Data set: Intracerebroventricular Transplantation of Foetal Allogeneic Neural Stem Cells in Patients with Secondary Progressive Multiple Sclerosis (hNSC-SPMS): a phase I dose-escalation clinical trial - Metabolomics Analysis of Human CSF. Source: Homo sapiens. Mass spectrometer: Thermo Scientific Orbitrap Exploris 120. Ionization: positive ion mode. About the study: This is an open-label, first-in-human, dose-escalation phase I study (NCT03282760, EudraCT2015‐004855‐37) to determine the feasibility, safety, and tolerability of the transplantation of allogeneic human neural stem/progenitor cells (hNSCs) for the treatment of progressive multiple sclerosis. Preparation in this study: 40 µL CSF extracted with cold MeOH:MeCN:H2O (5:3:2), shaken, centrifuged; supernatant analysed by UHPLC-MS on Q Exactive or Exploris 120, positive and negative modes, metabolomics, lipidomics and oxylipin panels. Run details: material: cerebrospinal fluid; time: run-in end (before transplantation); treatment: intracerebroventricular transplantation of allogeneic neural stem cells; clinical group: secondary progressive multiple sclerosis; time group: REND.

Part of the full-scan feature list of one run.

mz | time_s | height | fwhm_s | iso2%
807.0687 | 131 | 2.1e5 | 2 | -
785.0848 | 131 | 2.1e5 | 3 | -
793.5598 | 131 | 2.0e5 | 3 | -
772.0774 | 131 | 1.7e5 | 4 | -
253.1799 | 131 | 1.5e5 | 1 | -
205.0171 | 131 | 1.4e5 | 8 | -
809.0846 | 131 | 1.3e5 | 4 | -
819.5743 | 131 | 1.3e5 | 1 | -
130.5217 | 131 | 1.1e5 | 5 | -
90.0084 | 131 | 1.1e5 | 2 | -
365.2989 | 131 | 9.7e4 | 4 | -
255.1570 | 131 | 9.7e4 | 1 | -
798.0927 | 131 | 8.9e4 | 4 | -
704.1936 | 131 | 8.1e4 | 5 | -
785.1469 | 131 | 7.4e4 | 4 | -
821.0851 | 131 | 7.2e4 | 3 | -
406.2508 | 131 | 5.6e4 | 5 | -
155.9933 | 131 | 5.4e4 | 4 | -
209.1536 | 131 | 4.4e5 | 1 | -
242.2115 | 131 | 3.7e5 | 2 | -
315.2143 | 131 | 1.7e5 | 2 | -
275.1617 | 131 | 1.4e5 | 2 | -
384.3250 | 131 | 1.2e5 | 5 | -
264.1932 | 131 | 9.2e4 | 1 | -
449.0788 | 131 | 7.9e4 | 2 | -
199.1693 | 131 | 7.2e4 | 3 | -
379.3146 | 131 | 6.1e4 | 4 | -
276.1934 | 131 | 5.6e5 | 1 | -
113.0711 | 131 | 5.0e5 | 1 | -
124.0871 | 131 | 4.3e5 | 2 | -
213.1477 | 131 | 5.4e4 | 3 | -
235.0690 | 131 | 7.4e5 | 1 | -
453.1677 | 131 | 5.7e5 | 1 | -
295.1176 | 131 | 5.2e5 | 1 | -
299.1490 | 131 | 4.3e5 | 1 | -
276.0956 | 131 | 3.8e5 | 1 | -
613.8501 | 131 | 2.0e5 | 1 | -
310.2377 | 131 | 9.7e4 | 4 | -
98.0137 | 131 | 6.7e4 | 5 | -
265.0897 | 131 | 5.9e4 | 2 | -
373.0806 | 132 | 8.5e5 | 1 | -
397.2011 | 132 | 7.6e5 | 1 | -
356.0689 | 132 | 6.0e5 | 1 | -
119.0845 | 132 | 5.9e5 | 1 | -
103.9555 | 132 | 5.1e5 | 5 | -
357.0669 | 132 | 5.1e5 | 1 | -
488.3009 | 132 | 4.2e5 | 1 | -
119.0859 | 132 | 4.0e5 | 1 | -
149.0233 | 132 | 3.8e5 | 1 | -
505.1813 | 132 | 3.1e5 | 1 | -
135.0805 | 132 | 2.8e5 | 1 | -
494.2540 | 132 | 2.3e5 | 1 | -
184.1696 | 132 | 2.1e5 | 1 | -
243.5220 | 132 | 2.0e5 | 1 | -
223.0089 | 132 | 1.6e5 | 1 | -
151.1117 | 132 | 1.5e5 | 1 | -
515.1365 | 132 | 1.5e5 | 1 | -
211.1693 | 132 | 1.4e5 | 1 | -
375.0772 | 132 | 1.3e5 | 1 | -
445.0107 | 132 | 7.1e4 | 2 | -
627.8661 | 132 | 7.0e4 | 1 | -
407.8476 | 132 | 6.7e4 | 6 | -
249.2061 | 132 | 8.7e5 | 1 | -
295.1905 | 132 | 6.4e5 | 1 | -
177.0546 | 132 | 4.1e5 | 1 | -
255.1956 | 132 | 2.9e5 | 2 | -
391.0914 | 132 | 2.0e5 | 1 | -
233.1512 | 132 | 1.0e5 | 1 | -
292.2272 | 132 | 8.5e4 | 5 | -
237.1849 | 132 | 7.6e4 | 3 | -
193.1587 | 132 | 6.6e4 | 1 | -
313.2373 | 132 | 6.0e4 | 4 | -
109.5243 | 132 | 5.5e4 | 5 | -
277.1774 | 132 | 3.5e5 | 1 | -
332.2197 | 132 | 7.2e4 | 4 | -
227.2006 | 132 | 6.5e4 | 2 | -
330.3369 | 132 | 5.5e4 | 1 | -
782.0613 | 133 | 2.4e5 | 4 | -
783.0695 | 133 | 2.3e5 | 5 | -
433.2651 | 133 | 8.5e4 | 1 | -
116.0528 | 133 | 7.9e5 | 1 | -
185.1356 | 133 | 6.9e5 | 1 | -
167.1251 | 133 | 3.2e5 | 1 | -
171.1379 | 133 | 2.5e5 | 1 | -
305.2088 | 133 | 8.9e4 | 2 | -
199.1230 | 133 | 8.2e4 | 1 | -
358.0661 | 133 | 7.5e4 | 2 | -
433.2978 | 133 | 5.2e4 | 2 | -
374.0795 | 133 | 1.9e5 | 1 | -
413.2874 | 133 | 1.5e5 | 1 | -
373.2949 | 133 | 5.5e4 | 2 | -
298.3469 | 133 | 3.7e5 | 2 | -
99.0137 | 133 | 1.2e5 | 1 | -
90.0085 | 133 | 1.0e5 | 3 | -
820.0765 | 133 | 7.1e4 | 3 | -
810.0925 | 133 | 6.3e4 | 4 | -
850.2519 | 133 | 6.0e4 | 6 | -
188.0921 | 134 | 8.0e5 | 1 | -
114.0735 | 134 | 6.8e5 | 1 | -
167.0554 | 134 | 2.1e5 | 1 | -
149.0449 | 134 | 1.8e5 | 1 | -
190.0713 | 134 | 1.2e5 | 1 | -
805.5587 | 134 | 7.2e4 | 12 | -
201.1850 | 134 | 7.2e4 | 2 | -
94.0452 | 134 | 6.5e4 | 2 | -
800.0462 | 134 | 5.7e4 | 5 | -
269.1724 | 134 | 4.5e5 | 1 | -
179.1066 | 134 | 3.0e5 | 1 | -
137.1326 | 134 | 1.2e5 | 1 | -
163.9905 | 134 | 6.7e4 | 8 | -
189.0917 | 134 | 5.3e4 | 1 | -
83.0605 | 134 | 4.5e5 | 2 | -
124.0871 | 134 | 4.2e5 | 2 | -
87.0918 | 134 | 1.7e5 | 2 | -
305.1724 | 134 | 1.5e5 | 2 | -
855.2071 | 134 | 5.6e4 | 4 | -
163.0978 | 134 | 5.4e4 | 4 | -
113.0711 | 135 | 6.0e5 | 1 | -
256.2271 | 135 | 3.8e5 | 1 | -
278.2090 | 135 | 1.7e5 | 1 | -
329.2687 | 135 | 1.5e5 | 2 | -
369.2613 | 135 | 1.1e5 | 2 | -
209.1901 | 135 | 6.2e4 | 1 | -
212.2009 | 135 | 4.1e5 | 1 | -
393.3091 | 135 | 7.0e4 | 2 | -
851.2523 | 135 | 5.4e4 | 7 | -
371.3269 | 135 | 3.1e5 | 2 | -
268.2272 | 135 | 1.8e5 | 1 | -
278.2479 | 136 | 2.2e5 | 1 | -
505.0870 | 136 | 1.4e5 | 3 | 28
281.1384 | 136 | 9.2e4 | 1 | -
275.1254 | 136 | 7.9e4 | 1 | -
327.1778 | 136 | 5.8e4 | 1 | -
269.1748 | 136 | 3.8e5 | 1 | -
241.1022 | 136 | 3.5e5 | 1 | -
235.1329 | 136 | 1.6e5 | 1 | -
352.3211 | 136 | 6.7e4 | 2 | -
799.5443 | 136 | 6.7e4 | 7 | -
812.5522 | 136 | 5.6e4 | 5 | -
141.9587 | 136 | 7.4e5 | 1 | -
234.1619 | 136 | 6.3e5 | 1 | -
183.0804 | 136 | 5.5e5 | 1 | -
159.9692 | 136 | 2.1e5 | 1 | -
369.0124 | 136 | 1.5e5 | 1 | -
198.1852 | 136 | 1.5e5 | 1 | -
300.0608 | 136 | 8.7e4 | 1 | -
179.0927 | 136 | 7.8e4 | 3 | -
138.9954 | 136 | 5.7e4 | 3 | -
337.0751 | 136 | 8.4e5 | 2 | -
298.0816 | 136 | 7.1e5 | 1 | -
224.0633 | 136 | 6.7e5 | 1 | -
299.0618 | 136 | 5.7e5 | 1 | -
299.0794 | 136 | 5.2e5 | 1 | -
307.2479 | 136 | 2.6e5 | 1 | -
281.0511 | 136 | 2.2e5 | 1 | -
322.0778 | 136 | 1.9e5 | 1 | -
338.0739 | 136 | 1.6e5 | 1 | -
324.2745 | 136 | 1.5e5 | 1 | -
332.1196 | 136 | 1.5e5 | 1 | -
339.0719 | 136 | 1.4e5 | 1 | -
315.0931 | 136 | 1.3e5 | 1 | -
327.2531 | 136 | 1.1e5 | 3 | -
522.3558 | 136 | 1.0e5 | 5 | -
786.5387 | 136 | 1.0e5 | 5 | -
563.7909 | 136 | 8.1e4 | 1 | -
338.1088 | 136 | 6.5e4 | 1 | -
786.0312 | 136 | 6.1e4 | 3 | -
367.2456 | 137 | 2.1e5 | 4 | -
179.1543 | 137 | 1.6e5 | 1 | -
249.1825 | 137 | 4.2e5 | 1 | -
85.0762 | 137 | 3.0e5 | 1 | -
83.0605 | 137 | 3.0e5 | 1 | -
124.0870 | 137 | 2.8e5 | 1 | -
227.2006 | 137 | 1.9e5 | 1 | -
180.0808 | 137 | 1.5e5 | 1 | -
402.3579 | 137 | 1.3e5 | 3 | -
433.0473 | 137 | 8.4e4 | 1 | -
252.1204 | 137 | 7.5e4 | 1 | -
128.1184 | 137 | 6.0e4 | 1 | -
307.1880 | 137 | 5.7e4 | 3 | -
113.0711 | 137 | 3.6e5 | 1 | -
285.2036 | 137 | 3.0e5 | 1 | -
299.2581 | 137 | 1.9e5 | 1 | -
281.2475 | 137 | 1.0e5 | 1 | -
415.0368 | 137 | 5.3e4 | 3 | -
781.0536 | 137 | 1.8e5 | 7 | -
277.1774 | 137 | 6.3e4 | 2 | -
391.0912 | 138 | 4.5e5 | 1 | -
264.0353 | 138 | 4.3e5 | 1 | -
327.2143 | 138 | 3.3e5 | 1 | -
195.1015 | 138 | 2.9e5 | 1 | -
294.2428 | 138 | 2.1e5 | 1 | -
316.2247 | 138 | 1.9e5 | 1 | -
284.5487 | 138 | 1.7e5 | 1 | -
601.7905 | 138 | 7.4e4 | 1 | -
807.6360 | 138 | 5.2e4 | 9 | -
186.1852 | 138 | 6.0e5 | 1 | -
563.0902 | 138 | 5.2e5 | 1 | 19
558.1348 | 138 | 3.2e5 | 1 | -
199.1693 | 138 | 2.2e5 | 1 | -
523.0977 | 138 | 1.1e5 | 1 | -
111.1170 | 138 | 9.9e4 | 1 | -
182.0092 | 138 | 5.1e5 | 1 | -
299.0617 | 138 | 2.5e5 | 1 | -
225.0430 | 138 | 1.5e5 | 2 | -
99.0138 | 138 | 1.4e5 | 3 | -
350.3055 | 138 | 1.2e5 | 1 | -
111.5221 | 138 | 7.7e4 | 7 | -
491.0858 | 138 | 6.4e4 | 1 | -
644.1902 | 138 | 3.0e5 | 2 | 41
248.0590 | 138 | 9.1e4 | 2 | -
281.0513 | 138 | 7.7e4 | 2 | -
649.1453 | 138 | 5.8e4 | 3 | -
113.0711 | 139 | 4.8e5 | 1 | -
124.0870 | 139 | 3.1e5 | 1 | -
83.0605 | 139 | 2.7e5 | 2 | -
315.0931 | 139 | 2.7e5 | 1 | -
355.0700 | 139 | 1.7e5 | 3 | -
595.1374 | 139 | 1.2e5 | 2 | 37
291.1955 | 139 | 7.6e5 | 1 | -
688.1620 | 139 | 7.5e5 | 3 | 41
276.1595 | 139 | 5.3e5 | 1 | -
325.2010 | 139 | 1.4e5 | 1 | -
926.2493 | 139 | 1.3e5 | 4 | 59
633.1507 | 139 | 6.1e5 | 2 | 28
693.1174 | 139 | 4.2e5 | 3 | 38
485.1129 | 139 | 2.2e5 | 1 | -
333.3346 | 139 | 1.5e5 | 3 | -
451.0580 | 139 | 1.2e5 | 1 | -
473.0401 | 139 | 1.2e5 | 1 | -
931.2046 | 139 | 1.2e5 | 5 | -
480.1575 | 139 | 8.4e4 | 1 | -
934.2042 | 139 | 5.6e4 | 3 | -
628.1952 | 140 | 7.0e5 | 2 | 34
427.0890 | 140 | 5.3e4 | 1 | -
406.2930 | 140 | 5.3e4 | 4 | -
186.1852 | 140 | 1.5e5 | 1 | -
364.2847 | 140 | 7.3e4 | 1 | -
404.2773 | 140 | 5.9e4 | 1 | -
332.3313 | 140 | 5.8e5 | 4 | -
357.0493 | 140 | 3.1e5 | 1 | -
354.2851 | 140 | 1.3e5 | 1 | -
359.2404 | 140 | 1.1e5 | 1 | -
368.3159 | 140 | 8.8e4 | 2 | -
933.2043 | 140 | 6.6e4 | 4 | -
429.0889 | 140 | 8.3e5 | 1 | 21
390.2980 | 140 | 1.4e5 | 4 | -
225.0430 | 140 | 8.8e4 | 1 | -
103.9555 | 141 | 6.2e5 | 5 | -
178.0685 | 141 | 3.9e5 | 1 | -
819.0691 | 141 | 6.1e4 | 2 | -
105.9537 | 141 | 3.2e5 | 5 | -
198.1852 | 141 | 2.7e5 | 1 | -
277.2374 | 141 | 2.4e5 | 1 | -
294.2639 | 141 | 2.2e5 | 1 | -
300.2226 | 141 | 1.5e5 | 1 | -
319.2245 | 141 | 1.1e5 | 1 | -
297.2426 | 141 | 8.6e4 | 2 | -
912.1979 | 141 | 5.3e4 | 4 | -
419.1830 | 141 | 4.4e5 | 1 | -
309.2061 | 141 | 3.5e5 | 1 | -
414.2277 | 141 | 2.7e5 | 1 | -
255.1930 | 141 | 2.1e5 | 1 | -
280.2635 | 141 | 1.9e5 | 2 | -
388.2824 | 141 | 1.0e5 | 1 | -
366.3004 | 141 | 7.9e4 | 1 | -
197.1535 | 141 | 7.8e4 | 2 | -
99.0139 | 141 | 7.5e4 | 4 | -
320.2560 | 141 | 1.2e5 | 2 | -
387.2719 | 142 | 2.3e5 | 1 | -
821.0845 | 142 | 6.5e4 | 4 | -
209.1536 | 142 | 5.8e5 | 1 | -
637.1092 | 142 | 2.3e5 | 1 | 34
579.1058 | 142 | 9.5e4 | 2 | 30
382.3164 | 142 | 8.2e4 | 2 | -
103.9555 | 142 | 7.7e5 | 2 | -
343.2456 | 142 | 6.2e5 | 1 | -
105.9537 | 142 | 3.2e5 | 2 | -
338.2902 | 142 | 1.4e5 | 1 | -
211.1094 | 142 | 1.3e5 | 1 | -
597.1168 | 142 | 6.6e4 | 2 | -
745.1548 | 142 | 5.7e4 | 2 | -
277.2374 | 143 | 5.2e5 | 1 | -
289.1540 | 143 | 5.1e5 | 2 | -
294.2640 | 143 | 5.1e5 | 1 | -
145.9792 | 143 | 2.2e5 | 7 | -
807.0692 | 143 | 1.6e5 | 8 | -
249.1851 | 143 | 1.5e5 | 1 | -
864.2671 | 143 | 8.4e4 | 6 | 83
330.1806 | 143 | 7.5e4 | 1 | -
428.3737 | 143 | 6.4e4 | 1 | -
728.1449 | 143 | 5.1e4 | 2 | -
255.1931 | 143 | 8.8e5 | 1 | -
241.1774 | 143 | 6.5e5 | 1 | -
85.0762 | 143 | 5.3e5 | 2 | -
83.0605 | 143 | 4.0e5 | 2 | -
219.1955 | 143 | 2.4e5 | 1 | -
87.0918 | 143 | 2.1e5 | 1 | -
128.1183 | 143 | 2.0e5 | 2 | -
126.1027 | 143 | 1.9e5 | 2 | -
111.0919 | 143 | 1.2e5 | 2 | -
101.0712 | 143 | 1.2e5 | 2 | -
97.0762 | 143 | 1.1e5 | 2 | -
233.2111 | 143 | 1.0e5 | 1 | -
110.0715 | 143 | 9.1e4 | 2 | -
153.1135 | 143 | 8.3e4 | 2 | -
236.2220 | 143 | 8.0e4 | 1 | -
112.0871 | 143 | 6.9e4 | 2 | -
869.2227 | 143 | 6.4e4 | 6 | -
762.1809 | 143 | 5.5e4 | 2 | -
147.9836 | 143 | 6.7e5 | 8 | -
235.1693 | 143 | 3.5e5 | 1 | -
355.2844 | 143 | 1.9e5 | 1 | -
487.0921 | 143 | 1.8e5 | 1 | -
318.2404 | 143 | 5.4e5 | 2 | -
296.2585 | 143 | 3.4e5 | 2 | -
593.1582 | 143 | 8.6e4 | 2 | -
632.1539 | 143 | 7.4e4 | 2 | -
113.0711 | 144 | 7.4e5 | 1 | -
397.2925 | 144 | 7.2e5 | 1 | -
124.0871 | 144 | 4.7e5 | 2 | -
357.3002 | 144 | 2.3e5 | 1 | -
375.3105 | 144 | 5.5e4 | 1 | -
479.0814 | 144 | 7.6e5 | 1 | -
90.9768 | 144 | 6.7e5 | 5 | -
417.3453 | 144 | 3.8e5 | 1 | -
443.0313 | 144 | 3.1e5 | 1 | -
135.0030 | 144 | 3.0e5 | 1 | -
850.5548 | 144 | 2.6e5 | 2 | -
158.9641 | 144 | 2.3e5 | 1 | -
831.5712 | 144 | 2.3e5 | 1 | -
741.1958 | 144 | 2.2e5 | 1 | -
856.5831 | 144 | 2.1e5 | 1 | -
415.0869 | 144 | 1.8e5 | 1 | -
790.5730 | 144 | 1.7e5 | 1 | -
788.5573 | 144 | 1.5e5 | 1 | -
876.5708 | 144 | 1.5e5 | 1 | -
365.1360 | 144 | 1.4e5 | 2 | -
874.5549 | 144 | 1.1e5 | 4 | -
362.9265 | 144 | 1.1e5 | 3 | -
818.6043 | 144 | 1.1e5 | 1 | -
900.5706 | 144 | 9.7e4 | 2 | -
804.5521 | 144 | 9.4e4 | 1 | -
140.0683 | 144 | 9.2e4 | 2 | -
818.5682 | 144 | 8.9e4 | 5 | -
754.5363 | 144 | 8.5e4 | 2 | -
427.0680 | 144 | 8.2e4 | 1 | -
916.5272 | 144 | 8.1e4 | 1 | -
270.9778 | 144 | 7.8e4 | 1 | -
814.5728 | 144 | 7.1e4 | 1 | -
294.9390 | 144 | 6.8e4 | 3 | -
918.5413 | 144 | 6.4e4 | 1 | -
835.6665 | 144 | 5.8e4 | 1 | -
430.9139 | 144 | 5.4e4 | 4 | -
167.0554 | 144 | 9.1e5 | 1 | -
298.0819 | 144 | 7.2e5 | 2 | -
406.1386 | 144 | 5.3e5 | 1 | 15
149.0449 | 144 | 4.9e5 | 2 | -
190.0714 | 144 | 3.0e5 | 2 | -
375.0946 | 144 | 8.1e4 | 1 | -
168.0550 | 144 | 7.9e4 | 2 | -
756.5527 | 144 | 7.7e4 | 1 | -
817.5912 | 144 | 7.5e4 | 2 | -
242.5324 | 144 | 7.2e4 | 1 | -
300.0785 | 144 | 6.6e4 | 2 | -
703.5752 | 144 | 5.9e4 | 1 | -
113.0711 | 145 | 7.6e5 | 1 | -
124.0871 | 145 | 5.9e5 | 1 | -
87.0918 | 145 | 1.9e5 | 1 | -
355.2844 | 145 | 4.3e5 | 1 | -
390.3215 | 145 | 1.4e5 | 1 | -
361.2220 | 145 | 9.2e4 | 1 | -
383.2041 | 145 | 4.8e5 | 1 | -
239.0951 | 145 | 2.3e5 | 1 | -
192.0841 | 145 | 1.5e5 | 1 | -
479.3254 | 145 | 5.6e4 | 1 | -
808.0762 | 146 | 1.5e5 | 1 | -
844.1445 | 146 | 7.4e4 | 1 | -
779.1550 | 146 | 7.1e4 | 4 | -
739.1067 | 146 | 1.8e5 | 4 | -
241.0743 | 146 | 8.8e4 | 1 | -
224.0632 | 146 | 5.4e5 | 4 | -
637.1092 | 146 | 3.9e5 | 1 | -
388.2824 | 146 | 9.4e4 | 3 | -
250.0557 | 146 | 9.3e4 | 2 | -
723.1435 | 146 | 6.2e5 | 4 | 52
716.2291 | 146 | 1.3e5 | 4 | -
264.0903 | 146 | 1.2e5 | 3 | -
370.5568 | 146 | 9.7e4 | 2 | -
217.1047 | 146 | 7.8e4 | 2 | -
463.1308 | 147 | 8.1e5 | 3 | 31
775.1567 | 147 | 6.9e5 | 4 | -
776.1573 | 147 | 6.2e5 | 3 | -
326.3782 | 147 | 3.2e5 | 4 | -
322.0777 | 147 | 3.0e5 | 4 | -
692.1442 | 147 | 2.7e5 | 3 | 55
691.1408 | 147 | 2.4e5 | 2 | -
406.2931 | 147 | 1.5e5 | 3 | -
843.1439 | 147 | 1.4e5 | 4 | -
727.2112 | 147 | 1.4e5 | 1 | -
